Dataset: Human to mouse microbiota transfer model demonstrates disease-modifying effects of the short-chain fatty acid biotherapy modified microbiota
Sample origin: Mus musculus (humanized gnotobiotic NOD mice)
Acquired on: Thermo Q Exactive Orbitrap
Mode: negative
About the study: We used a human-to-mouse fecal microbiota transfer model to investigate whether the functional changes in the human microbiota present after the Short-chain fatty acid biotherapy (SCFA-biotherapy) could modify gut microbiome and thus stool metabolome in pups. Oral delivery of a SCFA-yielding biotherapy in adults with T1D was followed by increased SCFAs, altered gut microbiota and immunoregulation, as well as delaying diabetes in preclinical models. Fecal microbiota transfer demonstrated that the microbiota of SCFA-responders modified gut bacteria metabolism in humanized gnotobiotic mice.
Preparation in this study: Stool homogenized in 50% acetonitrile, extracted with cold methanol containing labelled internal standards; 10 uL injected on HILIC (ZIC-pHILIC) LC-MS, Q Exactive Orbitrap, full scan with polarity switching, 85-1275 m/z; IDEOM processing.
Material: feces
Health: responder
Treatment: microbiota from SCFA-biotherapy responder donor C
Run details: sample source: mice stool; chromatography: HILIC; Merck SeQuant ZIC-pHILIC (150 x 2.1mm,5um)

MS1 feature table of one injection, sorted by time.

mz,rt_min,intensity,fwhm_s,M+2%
630.4772,3.11,7.3e5,7,-
454.3636,3.11,6.7e5,5,-
511.3432,3.11,6.0e5,5,-
776.5111,3.11,5.2e5,7,-
660.3551,3.11,4.9e5,5,-
574.4526,3.12,2.0e6,13,-
714.5073,3.12,1.9e6,15,-
555.4404,3.12,1.9e6,12,-
463.2891,3.12,1.9e6,11,-
495.3489,3.12,1.7e6,10,-
653.4565,3.12,1.5e6,14,-
489.2761,3.12,1.3e6,7,-
867.5103,3.12,7.1e5,11,-
549.3189,3.12,6.7e5,7,-
549.4510,3.12,5.8e5,5,-
528.3063,3.12,5.1e5,5,-
474.2564,3.14,2.6e6,16,-
566.4783,3.14,2.5e6,16,-
653.5100,3.14,2.5e6,17,-
577.4821,3.14,2.3e6,10,-
278.7265,3.14,2.0e6,12,-
538.4469,3.14,1.4e6,11,-
740.5201,3.14,1.4e6,12,-
505.2988,3.14,7.6e5,9,-
435.7347,3.14,7.1e5,11,-
897.4879,3.14,6.6e5,11,-
460.3468,3.14,6.4e5,7,-
607.4580,3.14,6.4e5,6,-
627.4407,3.14,6.3e5,11,-
736.5089,3.14,5.6e5,10,-
745.5011,3.14,4.8e5,10,-
199.1699,3.14,4.2e5,5,-
640.4987,3.15,2.2e6,15,-
591.4617,3.15,2.2e6,15,-
460.2408,3.15,1.5e6,14,-
616.4604,3.15,1.5e6,12,-
566.3516,3.15,1.3e6,11,-
287.2294,3.15,1.1e6,5,-
276.2088,3.15,1.1e6,6,-
381.3369,3.15,9.6e5,7,-
631.4923,3.15,7.2e5,9,-
589.4699,3.15,6.2e5,9,-
392.3170,3.15,4.2e5,4,-
659.4874,3.17,2.1e6,7,-
277.7188,3.18,1.3e6,12,-
375.2567,3.18,1.2e6,5,-
355.3211,3.18,1.0e6,4,-
563.3344,3.18,1.0e6,9,-
453.3581,3.20,1.6e6,12,-
94.9804,3.20,1.2e6,9,-
569.4754,3.20,9.9e5,8,-
479.2821,3.21,2.0e6,8,-
661.5027,3.23,1.7e6,9,-
441.3009,3.24,2.6e6,5,-
357.2789,3.24,2.0e6,5,-
339.3263,3.26,2.7e6,5,-
445.3316,3.26,2.7e6,10,-
523.3058,3.26,2.1e6,11,-
401.2683,3.27,2.5e6,5,-
338.3142,3.27,2.5e6,8,-
92.0655,3.67,2.5e6,46,-
294.2159,3.73,2.5e6,7,-
394.2262,3.82,2.7e6,8,-
433.2343,3.83,2.5e6,5,-
269.1753,3.85,2.7e6,6,-
325.2376,3.88,2.7e6,8,-
235.1702,3.89,2.8e6,55,-
491.3188,3.89,2.6e6,11,-
494.3361,3.91,2.1e6,9,-
219.1750,3.91,1.9e6,5,-
247.1343,3.94,2.0e6,11,-
255.1328,3.95,2.6e6,6,-
536.4755,3.95,2.5e6,11,-
280.2883,3.97,2.4e6,9,-
332.2682,3.97,2.0e6,5,-
330.1337,3.98,2.7e6,9,-
255.1877,4.01,2.2e6,9,-
568.2996,4.03,2.4e6,11,-
393.2279,4.04,2.2e6,8,-
269.2118,4.06,2.6e6,17,-
389.2470,4.07,2.5e6,25,-
354.2726,4.07,2.5e6,38,-
480.2411,4.07,2.0e6,10,-
94.9803,4.12,1.6e6,6,-
486.2229,4.13,2.0e6,13,-
510.2890,4.15,2.7e6,16,-
285.2699,4.15,2.2e6,11,-
330.1335,4.18,2.6e6,7,-
259.2063,4.19,2.0e6,11,-
463.3012,4.21,2.4e6,7,-
440.2673,4.21,2.3e6,10,-
502.3243,4.21,2.0e6,5,-
510.2523,4.24,2.1e6,14,-
514.3229,4.25,2.4e6,6,-
255.1971,4.25,1.8e6,10,-
248.0924,4.28,2.6e6,19,-
425.2503,4.28,2.3e6,29,-
517.3169,4.28,2.0e6,11,-
450.2608,4.30,2.6e6,31,-
412.1793,4.31,2.6e6,18,-
